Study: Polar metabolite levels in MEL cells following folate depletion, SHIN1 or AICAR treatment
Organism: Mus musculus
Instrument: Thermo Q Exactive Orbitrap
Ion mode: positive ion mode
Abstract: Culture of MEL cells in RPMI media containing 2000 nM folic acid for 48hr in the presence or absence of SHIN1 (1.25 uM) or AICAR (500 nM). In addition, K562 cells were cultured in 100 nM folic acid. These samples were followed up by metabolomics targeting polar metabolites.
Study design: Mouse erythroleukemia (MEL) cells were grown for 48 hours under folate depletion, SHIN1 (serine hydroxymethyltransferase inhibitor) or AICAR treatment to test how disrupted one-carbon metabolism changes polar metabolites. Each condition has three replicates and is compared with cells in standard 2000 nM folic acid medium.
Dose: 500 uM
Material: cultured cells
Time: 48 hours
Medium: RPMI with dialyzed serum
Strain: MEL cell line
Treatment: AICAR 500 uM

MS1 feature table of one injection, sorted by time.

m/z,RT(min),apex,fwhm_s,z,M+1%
195.124,4.08,1.2e6,22,-,-
232.119,4.08,1.2e6,23,-,-
191.093,4.08,1.2e6,29,-,-
205.109,4.08,1.1e6,23,-,-
158.093,4.08,1.1e6,39,-,-
184.108,4.08,1.1e6,29,-,-
213.087,4.08,1.1e6,24,-,-
89.071,4.08,1.1e6,29,-,-
156.113,4.08,1.0e6,29,-,-
84.056,4.08,9.8e5,40,-,-
158.191,4.08,9.7e5,17,-,-
227.103,4.08,9.7e5,27,-,-
229.120,4.08,8.3e5,29,-,-
235.130,4.08,8.0e5,22,-,-
238.130,4.08,8.0e5,23,-,-
178.098,4.08,7.7e5,17,-,-
153.066,4.08,7.7e5,23,-,-
199.119,4.08,7.4e5,30,-,-
180.113,4.08,7.3e5,20,-,-
172.108,4.08,7.0e5,22,-,-
196.108,4.08,7.0e5,13,-,-
181.084,4.08,6.6e5,39,-,-
162.103,4.08,6.4e5,20,-,-
108.056,4.08,6.4e5,49,-,-
127.098,4.08,6.4e5,80,-,-
206.140,4.08,6.3e5,24,-,-
221.104,4.08,6.2e5,13,-,-
212.115,4.08,6.2e5,13,-,-
214.109,4.08,6.1e5,17,-,-
152.101,4.08,6.0e5,11,-,-
249.146,4.08,5.8e5,23,-,-
210.135,4.08,5.8e5,49,-,-
274.141,4.08,5.7e5,3,-,-
113.107,4.08,5.7e5,39,-,-
273.146,4.08,5.5e5,4,-,-
274.090,4.08,5.5e5,11,-,-
282.119,4.08,5.4e5,27,-,-
169.145,4.08,5.2e5,69,-,-
235.119,4.08,5.2e5,11,-,-
179.129,4.08,5.1e5,72,-,-
